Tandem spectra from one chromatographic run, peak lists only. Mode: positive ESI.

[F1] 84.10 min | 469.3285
"157.0880","3";
"189.0271","5";
"195.1212","4";
"213.1320","4";
"267.1091","4";
"281.1691","5";
"307.1840","5";
"310.2657","4";
"329.1838","100";
"330.2631","10";
"337.2708","6";
"339.2642","12";
"370.7989","4";
"381.3247","9";
"384.1232","3";
"385.3378","4";
"387.1608","12";
"395.2980","6";
"408.3543","8";
"409.1760","16";
"411.1066","9";
"426.4283","4";
"427.0951","4";
"433.5282","6";
"450.3821","8";
"451.4956","32";
"452.5264","12";
"461.3186","4"

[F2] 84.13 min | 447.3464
"85.0281","25";
"99.0294","19";
"141.0677","79";
"148.9496","8";
"289.0972","100";
"307.1785","40";
"429.4989","4";
"431.0795","4"

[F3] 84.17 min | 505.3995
"223.1451","11";
"235.2406","5";
"267.2968","10";
"275.0600","4";
"291.2668","4";
"300.3529","4";
"311.2745","6";
"333.3146","5";
"367.3778","4";
"371.4209","5";
"372.2311","5";
"395.3640","4";
"405.1776","5";
"417.4201","15";
"420.0140","11";
"421.0977","8";
"423.1681","11";
"435.3802","4";
"443.5384","6";
"445.4052","38";
"447.1868","33";
"459.5291","6";
"461.5194","4";
"463.4075","8";
"483.7711","5";
"487.5714","100";
"488.4842","26";
"496.9514","13"

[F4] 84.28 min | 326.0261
"129.0885","7";
"141.1334","8";
"167.1631","7";
"172.0098","16";
"175.0540","9";
"182.1049","10";
"197.1682","7";
"200.1185","6";
"233.1151","6";
"237.2011","7";
"241.0833","10";
"243.1805","8";
"248.2758","8";
"251.1747","7";
"254.3064","20";
"263.2848","6";
"266.1425","71";
"267.1763","34";
"268.2363","19";
"270.2722","8";
"281.1930","24";
"283.1100","6";
"290.2681","41";
"291.3061","15";
"294.3009","14";
"307.3293","30";
"308.2480","100";
"309.2398","40"

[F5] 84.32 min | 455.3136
"237.1620","7";
"267.2770","9";
"283.2162","7";
"315.2887","13";
"323.2121","9";
"325.3177","44";
"329.1869","20";
"337.3776","14";
"341.2558","7";
"356.3469","9";
"365.3067","7";
"367.2355","30";
"370.1789","14";
"371.2317","22";
"372.1033","8";
"373.1953","25";
"379.3004","8";
"381.3329","21";
"391.2751","7";
"393.2648","8";
"395.3987","40";
"397.3508","35";
"401.4729","6";
"411.7398","8";
"419.2679","13";
"437.3233","100";
"438.5095","34";
"446.0291","8"

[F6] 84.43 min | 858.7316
"183.9759","100";
"573.6434","6";
"594.5179","4";
"602.5661","4";
"717.8759","3";
"753.4311","5";
"775.5812","6";
"798.5518","6";
"799.4824","5";
"800.9707","9";
"840.9010","16"

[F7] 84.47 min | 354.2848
"102.9730","100";
"175.0548","65";
"294.1690","5";
"336.3561","25";
"337.2398","42"

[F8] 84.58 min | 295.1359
"97.1061","11";
"117.1243","4";
"121.0321","4";
"123.0869","10";
"135.1604","4";
"137.1004","12";
"139.1722","6";
"157.0787","6";
"159.0628","13";
"177.2091","5";
"179.2134","8";
"193.1618","7";
"199.1811","9";
"207.1493","7";
"209.1579","6";
"213.1407","4";
"219.1955","5";
"221.2333","5";
"235.2195","27";
"235.9642","9";
"237.2560","24";
"238.2052","8";
"249.2728","16";
"259.3109","13";
"267.3246","13";
"277.1771","100";
"278.2780","15";
"289.1437","4"

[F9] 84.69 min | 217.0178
"114.0054","7";
"115.0011","11";
"130.1068","12";
"155.0717","38";
"157.0541","75";
"158.0479","8";
"159.1411","9";
"161.1497","15";
"171.1082","8";
"173.1597","100";
"176.0392","12";
"199.2528","49"

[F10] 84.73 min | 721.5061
"184.0308","60";
"397.4615","17";
"463.3424","11";
"464.3224","13";
"469.4264","9";
"484.2214","20";
"489.9558","12";
"575.6142","27";
"579.6533","13";
"588.6942","13";
"589.7926","10";
"591.4775","16";
"594.7751","10";
"597.7209","11";
"605.5737","11";
"636.4485","19";
"637.3921","14";
"638.8842","19";
"639.8512","12";
"647.8148","11";
"660.8210","26";
"661.4822","100";
"663.5669","35";
"665.5132","12";
"686.7783","9";
"702.9494","73";
"703.7648","49";
"704.5922","35"

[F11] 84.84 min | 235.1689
"113.1431","17";
"114.1018","3";
"122.1005","5";
"123.0304","5";
"137.0379","6";
"138.1348","3";
"161.0265","9";
"175.1040","7";
"177.0662","19";
"178.0680","16";
"189.2200","3";
"191.1005","5";
"193.0410","97";
"217.1766","100";
"218.0488","5"

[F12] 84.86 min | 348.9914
"91.1144","9";
"149.0714","5";
"167.1187","5";
"195.1495","6";
"207.1885","4";
"225.0578","9";
"247.1996","10";
"259.2454","7";
"261.0614","36";
"264.2115","5";
"266.1934","6";
"267.0053","25";
"275.2962","7";
"276.2614","9";
"277.0997","6";
"289.1019","17";
"290.2226","5";
"291.1013","19";
"295.2092","9";
"303.1355","24";
"306.2068","12";
"307.7541","10";
"313.1571","14";
"321.3163","10";
"330.2375","10";
"331.2802","100";
"332.2931","25";
"340.2577","20"

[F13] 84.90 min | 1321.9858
"669.8307","12";
"775.8593","27";
"794.7508","29";
"819.6063","34";
"894.0504","21";
"955.9205","16";
"1020.6918","35";
"1037.9441","18";
"1038.8497","27";
"1040.6185","43";
"1091.4919","12";
"1133.1000","17";
"1162.2021","56";
"1163.1514","30";
"1177.1022","26";
"1190.4419","100";
"1194.1644","47";
"1209.0150","36";
"1247.7004","14";
"1259.3811","27";
"1261.3040","33";
"1263.4774","46";
"1269.4480","26";
"1271.6228","38";
"1272.4562","23";
"1279.9138","30";
"1303.3448","64";
"1304.4451","59"

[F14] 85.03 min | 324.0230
"153.0249","7";
"163.1599","9";
"165.1645","5";
"175.9951","4";
"180.0578","4";
"183.2118","4";
"203.2555","5";
"203.8745","4";
"221.9164","4";
"224.2136","4";
"239.9229","5";
"241.1811","5";
"264.2325","24";
"265.1812","24";
"266.0668","10";
"267.2704","4";
"282.1336","11";
"289.3104","5";
"305.2655","17";
"306.2829","100";
"307.3257","25"

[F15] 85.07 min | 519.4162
"213.1652","6";
"239.2597","7";
"249.1369","7";
"263.2371","5";
"302.3317","4";
"365.3448","4";
"385.2756","9";
"401.3477","6";
"414.8511","4";
"417.4995","13";
"419.4677","5";
"434.2595","8";
"437.1684","11";
"445.4632","14";
"456.2553","5";
"457.6856","8";
"459.4421","41";
"461.3723","14";
"473.5068","9";
"475.2872","6";
"477.4979","7";
"483.5070","8";
"484.3545","5";
"501.4782","100";
"502.6093","24";
"510.3075","8";
"511.3641","8";
"513.5203","7"

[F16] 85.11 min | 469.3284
"171.0429","6";
"223.1289","4";
"233.0854","4";
"309.2452","4";
"323.2632","4";
"329.1981","100";
"330.2692","7";
"337.2737","7";
"384.2516","7";
"387.3307","7";
"391.4359","7";
"395.3279","7";
"409.2601","28";
"410.2487","4";
"411.2347","10";
"426.4861","3";
"433.4084","3";
"450.5155","8";
"451.5355","38";
"452.4959","7"

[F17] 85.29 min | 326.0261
"224.9788","34";
"266.0053","40";
"266.9893","100"

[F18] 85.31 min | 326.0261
"99.1239","4";
"137.0899","4";
"152.9482","6";
"154.1042","10";
"162.1444","6";
"196.0884","5";
"206.1214","8";
"211.1180","10";
"225.1740","4";
"228.2914","5";
"238.1305","21";
"239.1051","15";
"244.2208","7";
"249.1220","7";
"251.1481","7";
"262.9371","5";
"265.0302","4";
"266.0402","37";
"267.0831","14";
"268.1765","9";
"269.2031","10";
"280.7653","27";
"284.0942","4";
"290.3080","8";
"294.1018","5";
"307.3811","11";
"308.2964","100";
"309.2187","25"

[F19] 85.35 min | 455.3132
"209.2182","13";
"211.2222","11";
"239.1136","9";
"251.3044","11";
"267.1145","21";
"309.2685","16";
"315.3683","13";
"323.2752","16";
"325.2615","27";
"329.2826","21";
"350.3973","11";
"355.2432","9";
"359.2234","12";
"367.4033","40";
"370.2281","13";
"371.2576","48";
"373.0023","24";
"381.3196","18";
"391.9589","11";
"395.2988","38";
"396.4356","9";
"397.3644","17";
"398.9187","12";
"413.1983","9";
"436.3879","18";
"437.4170","100";
"438.2986","33";
"447.0993","20"

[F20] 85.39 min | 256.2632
"111.1424","3";
"112.9628","5";
"155.9436","8";
"167.1686","7";
"169.0782","16";
"196.0894","11";
"198.1849","5";
"200.0979","5";
"213.0069","8";
"214.0070","13";
"220.1624","13";
"238.1680","100";
"239.1290","66"

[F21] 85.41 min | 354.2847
"102.9758","100";
"175.0384","52";
"294.2043","7";
"336.2184","17";
"337.2876","25"

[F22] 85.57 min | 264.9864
"95.0853","5";
"97.1010","4";
"109.1011","4";
"121.1010","3";
"135.1169","4";
"149.1325","4";
"151.1481","3";
"221.9928","6";
"222.9769","100";
"223.9781","72";
"224.9787","22";
"247.2420","15";
"264.9869","75"

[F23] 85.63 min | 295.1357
"99.0453","4";
"137.1257","5";
"159.1609","4";
"178.9412","10";
"181.1272","3";
"209.2118","6";
"211.1898","3";
"213.2101","12";
"231.1987","4";
"233.1579","8";
"235.1123","20";
"236.1969","5";
"237.0774","13";
"238.1287","3";
"239.2421","4";
"249.2717","18";
"253.2280","8";
"266.2416","4";
"267.2735","11";
"277.2045","100";
"278.2368","11";
"279.1935","5"

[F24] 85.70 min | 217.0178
"89.0764","10";
"108.9505","11";
"111.1240","7";
"115.0976","12";
"135.0903","14";
"141.0808","4";
"147.0696","14";
"155.0617","38";
"157.1178","100";
"158.0192","4";
"173.1216","64";
"199.0864","69";
"200.1352","4"

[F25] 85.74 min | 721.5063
"184.0165","32";
"295.3262","10";
"423.2184","10";
"465.2773","15";
"469.2604","16";
"509.3549","9";
"517.8016","10";
"526.5513","12";
"547.4703","15";
"548.5474","14";
"549.4262","12";
"575.5367","15";
"585.4551","13";
"598.5923","16";
"601.7332","12";
"606.6873","25";
"619.6672","9";
"636.1345","15";
"661.3617","100";
"663.7092","17";
"666.5450","15";
"684.9010","12";
"685.6475","12";
"686.7380","10";
"702.8347","34";
"703.6998","75";
"704.7473","41";
"705.5050","11"

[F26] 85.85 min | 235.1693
"165.1817","4";
"175.1532","16";
"176.0972","10";
"177.1098","3";
"179.2171","8";
"193.0258","100";
"217.1136","40";
"218.1205","5";
"218.7918","5"

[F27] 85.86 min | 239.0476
"80.9484","3";
"89.0565","3";
"123.1318","5";
"133.0179","17";
"139.0658","4";
"143.0181","5";
"155.2025","5";
"161.9524","4";
"163.1332","5";
"164.1989","10";
"170.1895","4";
"179.0025","100";
"181.1165","15";
"182.1412","11";
"193.1885","12";
"195.0302","12";
"196.0961","33";
"197.0420","80";
"220.0634","3";
"221.1620","94";
"222.1527","8"

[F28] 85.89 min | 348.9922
"99.1037","6";
"123.0454","9";
"131.0255","5";
"134.9837","4";
"139.0388","7";
"142.1247","8";
"167.1816","15";
"186.9241","10";
"191.1898","7";
"195.1718","11";
"204.8869","6";
"216.0474","4";
"234.1649","7";
"238.9482","5";
"266.8836","16";
"271.2722","6";
"272.9579","8";
"279.1964","6";
"285.1876","6";
"289.2430","24";
"291.2016","20";
"293.2284","5";
"301.1097","7";
"307.0841","8";
"313.2362","22";
"330.3523","11";
"331.2850","100";
"332.1793","19"

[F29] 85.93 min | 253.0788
"123.0768","6";
"138.0546","7";
"149.0848","3";
"150.9803","7";
"165.1077","6";
"168.9520","11";
"175.0845","5";
"179.0911","10";
"181.1252","4";
"192.9883","54";
"195.1461","18";
"196.2074","6";
"207.2451","14";
"210.9734","100";
"217.1944","8";
"235.1776","71"

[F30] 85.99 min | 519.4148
"237.2776","8";
"266.8929","5";
"283.2765","14";
"287.0201","5";
"291.3057","6";
"297.2178","8";
"326.3435","5";
"355.0973","8";
"387.1598","7";
"399.4331","5";
"419.2420","11";
"435.1924","10";
"437.2715","12";
"443.2453","10";
"445.4219","11";
"459.4139","36";
"461.1960","41";
"462.9587","5";
"469.8847","6";
"473.5290","11";
"476.4726","5";
"477.3128","5";
"483.4943","20";
"497.5981","6";
"501.5790","100";
"502.4692","22";
"503.4186","6";
"510.2748","18"

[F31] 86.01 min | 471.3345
"217.1793","8";
"225.2048","14";
"235.2083","9";
"253.2682","11";
"255.1141","17";
"267.1719","13";
"270.2471","10";
"271.2938","39";
"281.0596","14";
"297.2022","13";
"329.2796","27";
"330.2314","33";
"331.1700","13";
"337.2292","9";
"339.2419","10";
"347.3070","13";
"353.1932","13";
"371.3529","15";
"379.3821","9";
"386.2115","26";
"389.2659","25";
"411.4071","76";
"412.2572","12";
"413.3868","34";
"435.3885","20";
"453.5189","100";
"454.3733","14";
"462.5082","15"

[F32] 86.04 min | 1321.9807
"331.3853","39";
"520.2283","23";
"616.6151","64";
"626.7014","37";
"852.8154","34";
"1020.0462","53";
"1079.9731","31";
"1118.9717","22";
"1122.3073","36";
"1151.9557","35";
"1158.2587","32";
"1169.8132","27";
"1207.3080","78";
"1218.2220","54";
"1219.5032","47";
"1231.9744","40";
"1234.5664","64";
"1236.7242","21";
"1237.8698","62";
"1247.5632","31";
"1261.2437","72";
"1262.5044","95";
"1276.3115","23";
"1287.1547","38";
"1290.0414","43";
"1293.6086","22";
"1303.0975","95";
"1303.9326","100"

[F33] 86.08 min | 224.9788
"57.0607","3";
"85.0278","3";
"97.0876","3";
"99.1151","8";
"127.0901","7";
"141.0352","4";
"149.0659","3";
"161.0059","5";
"165.0786","12";
"166.1280","5";
"169.2017","3";
"183.0368","27";
"184.0760","12";
"189.1538","10";
"193.1861","3";
"207.1091","100";
"208.2245","14"

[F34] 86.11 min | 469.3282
"171.0150","5";
"223.0625","5";
"259.2436","3";
"279.2184","4";
"297.2828","3";
"325.3137","3";
"329.2509","100";
"330.2266","16";
"339.2686","3";
"351.1776","5";
"384.3755","13";
"391.4132","5";
"395.3242","8";
"397.3295","3";
"406.4394","4";
"408.4701","4";
"409.3343","19";
"411.2442","14";
"450.4952","17";
"451.3607","48";
"452.5056","13";
"460.4947","10"

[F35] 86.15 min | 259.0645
"131.0598","3";
"142.9199","8";
"156.9332","13";
"159.1512","28";
"161.1049","10";
"170.1207","7";
"173.0116","32";
"174.0527","4";
"177.1788","25";
"184.1815","11";
"185.0746","14";
"197.1884","15";
"199.0653","78";
"202.1911","4";
"217.1896","97";
"223.2650","52";
"241.2960","100";
"242.1986","86"

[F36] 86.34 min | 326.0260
"111.0135","8";
"123.0195","10";
"135.1476","6";
"139.0557","7";
"155.0719","18";
"169.1717","9";
"183.1700","6";
"190.9414","8";
"216.2390","10";
"222.2821","13";
"237.1154","6";
"238.0817","13";
"238.9098","11";
"241.0392","8";
"252.3015","16";
"265.9345","46";
"267.1219","45";
"268.0822","36";
"269.2211","9";
"280.2482","10";
"284.3008","14";
"290.2155","8";
"291.2194","11";
"307.2266","36";
"308.3240","100";
"309.2464","46";
"317.3566","7";
"318.3248","10"

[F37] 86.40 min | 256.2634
"110.9978","7";
"116.1440","3";
"123.1076","11";
"155.0524","3";
"161.2066","3";
"170.0432","3";
"171.1281","5";
"172.0766","8";
"181.1230","5";
"186.1697","4";
"196.1017","22";
"197.0465","7";
"210.2544","14";
"213.1128","7";
"214.1364","7";
"220.2085","13";
"238.1444","100";
"239.2346","50";
"239.8909","5"

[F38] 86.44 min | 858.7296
"183.9639","100";
"504.3295","3";
"573.5790","8";
"601.7424","9";
"675.6177","3";
"714.3870","4";
"753.2659","3";
"771.5578","4";
"774.0218","3";
"798.9130","8";
"799.7496","10";
"800.7706","7";
"804.9172","4";
"839.8936","6";
"840.8046","13";
"841.6008","13"

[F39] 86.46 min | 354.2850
"102.9994","100";
"175.0798","51";
"272.1349","3";
"336.2746","21";
"337.2522","48"

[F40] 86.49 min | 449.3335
"85.0823","9";
"99.0633","7";
"100.0812","3";
"142.1343","17";
"143.1079","4";
"179.0362","3";
"241.2774","4";
"251.0595","3";
"275.1917","3";
"289.1924","8";
"290.1931","32";
"291.2635","29";
"308.2131","9";
"309.2958","16";
"311.2312","5";
"331.3697","3";
"365.1769","3";
"367.2114","6";
"389.4204","23";
"390.2225","5";
"391.3130","9";
"405.4228","6";
"407.3852","11";
"413.4783","15";
"431.4320","100";
"432.3888","7";
"433.4586","4";
"440.5394","10"

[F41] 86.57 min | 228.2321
"86.0795","4";
"95.1182","7";
"100.0721","15";
"110.1176","9";
"114.0628","4";
"115.0109","6";
"126.0500","17";
"127.1499","5";
"128.1404","75";
"140.0804","11";
"142.0624","8";
"154.0198","4";
"155.1433","8";
"168.0317","20";
"169.1524","18";
"170.1300","38";
"175.0408","23";
"182.1728","9";
"185.1042","10";
"186.1226","33";
"187.0925","12";
"192.2467","7";
"210.1679","100";
"211.1302","82"

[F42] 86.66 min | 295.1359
"81.0036","4";
"123.1090","13";
"135.1114","4";
"136.9996","11";
"147.1244","4";
"151.1397","5";
"157.0804","7";
"159.1359","4";
"167.0885","6";
"169.0929","4";
"171.2001","4";
"179.0099","12";
"191.0766","5";
"193.1266","9";
"217.2368","7";
"219.1547","4";
"221.0916","6";
"235.1143","9";
"237.1307","18";
"238.2335","5";
"239.2483","6";
"249.2358","7";
"251.1479","9";
"252.0263","4";
"253.0622","7";
"259.2126","4";
"277.2060","100";
"278.1110","13"

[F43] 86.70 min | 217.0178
"141.0855","19";
"153.0080","13";
"155.1012","38";
"157.1174","100";
"161.1232","12";
"173.0582","78";
"182.9335","5";
"189.1190","5";
"199.2017","68";
"200.0081","5"

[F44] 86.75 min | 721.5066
"184.0182","26";
"381.4552","12";
"384.7750","12";
"533.9601","16";
"559.2747","12";
"573.6277","16";
"583.2098","9";
"597.5625","23";
"606.9323","11";
"617.9074","11";
"618.6225","10";
"631.7126","12";
"636.6444","32";
"637.3851","15";
"639.7185","12";
"660.2262","28";
"661.5439","100";
"662.4409","12";
"663.6619","27";
"665.6025","17";
"668.6926","13";
"685.9364","14";
"688.6453","11";
"690.9636","16";
"702.7806","15";
"703.6835","91";
"704.7289","49";
"705.7880","16"

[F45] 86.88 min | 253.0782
"123.1258","5";
"125.1618","3";
"132.9546","3";
"151.1805","6";
"155.1402","4";
"169.0564","11";
"174.9278","5";
"193.0913","52";
"195.1579","4";
"196.1916","12";
"207.2250","10";
"209.1764","3";
"211.0183","100";
"217.2389","7";
"235.2248","56"

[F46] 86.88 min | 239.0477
"116.9679","37";
"117.9713","16";
"124.1116","4";
"133.0859","3";
"138.0005","57";
"138.9838","3";
"156.0116","4";
"162.0006","28";
"164.1431","3";
"179.0270","91";
"180.0109","5";
"180.9952","36";
"182.1542","17";
"195.0362","9";
"196.0396","48";
"196.1695","6";
"197.0410","100";
"221.2017","6";
"222.1850","8"

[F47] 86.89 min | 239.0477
"95.1271","3";
"109.0070","4";
"114.9675","4";
"123.9103","7";
"125.0128","3";
"133.0245","11";
"137.0087","7";
"138.1693","4";
"149.0276","3";
"155.1081","8";
"165.1956","4";
"167.0843","4";
"175.1315","12";
"178.9440","79";
"181.1275","14";
"182.1827","12";
"193.2190","15";
"196.0588","21";
"196.9474","60";
"198.0275","7";
"203.0840","10";
"211.2003","3";
"221.0883","100";
"222.1127","9"

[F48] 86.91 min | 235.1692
"113.1003","3";
"123.9945","4";
"133.0540","11";
"147.0962","4";
"149.1453","5";
"151.1273","3";
"154.1791","5";
"157.0424","3";
"161.1648","4";
"175.0822","17";
"177.2043","16";
"179.0444","14";
"189.1537","9";
"193.0829","100";
"207.1107","11";
"217.1302","69"

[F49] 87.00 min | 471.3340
"163.0497","11";
"181.0777","9";
"251.1624","9";
"270.1352","18";
"271.2302","29";
"322.0293","10";
"329.2498","19";
"330.3114","9";
"339.1374","8";
"341.2660","10";
"351.4011","9";
"371.3845","13";
"383.3792","27";
"386.1816","18";
"387.3213","20";
"389.2457","18";
"397.3004","13";
"408.3929","10";
"411.3628","67";
"413.1570","42";
"425.2189","9";
"429.2552","16";
"435.3810","27";
"439.4284","9";
"453.4106","100";
"454.2943","32";
"462.3657","31";
"463.3476","9"

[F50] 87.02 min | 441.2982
"136.9912","13";
"152.9873","14";
"181.0481","12";
"223.0370","11";
"235.2293","11";
"239.0990","11";
"253.0126","17";
"283.2394","20";
"293.1225","14";
"301.2399","19";
"309.2149","21";
"311.1006","20";
"315.2135","29";
"353.2415","25";
"356.0454","16";
"357.0947","22";
"359.1523","22";
"367.3481","19";
"381.3221","73";
"383.2423","13";
"384.2507","13";
"385.2756","11";
"395.6553","11";
"404.9815","11";
"409.3619","16";
"423.2663","100";
"424.3371","26";
"432.8412","14"

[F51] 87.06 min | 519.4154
"179.1374","4";
"181.1263","5";
"203.1306","4";
"207.1985","7";
"253.2330","4";
"265.1589","7";
"281.2758","11";
"307.2649","5";
"325.3070","7";
"353.0223","5";
"355.1006","5";
"360.2669","5";
"403.3849","5";
"406.9469","6";
"431.4295","16";
"437.0592","13";
"441.4909","7";
"447.4403","7";
"459.3545","22";
"461.2437","26";
"462.4762","5";
"473.4035","5";
"476.7791","7";
"484.4192","5";
"487.4065","9";
"494.7376","4";
"500.9238","7";
"501.5991","100"

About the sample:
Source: Homo sapiens
Instrument: LTQ Orbitrap Velos
Material: Calu-3 2B4 cells
Treatment: MERS-CoV delta35 mutant infection
Method: lipidomics, positive mode
Time: 7 hours
Dataset: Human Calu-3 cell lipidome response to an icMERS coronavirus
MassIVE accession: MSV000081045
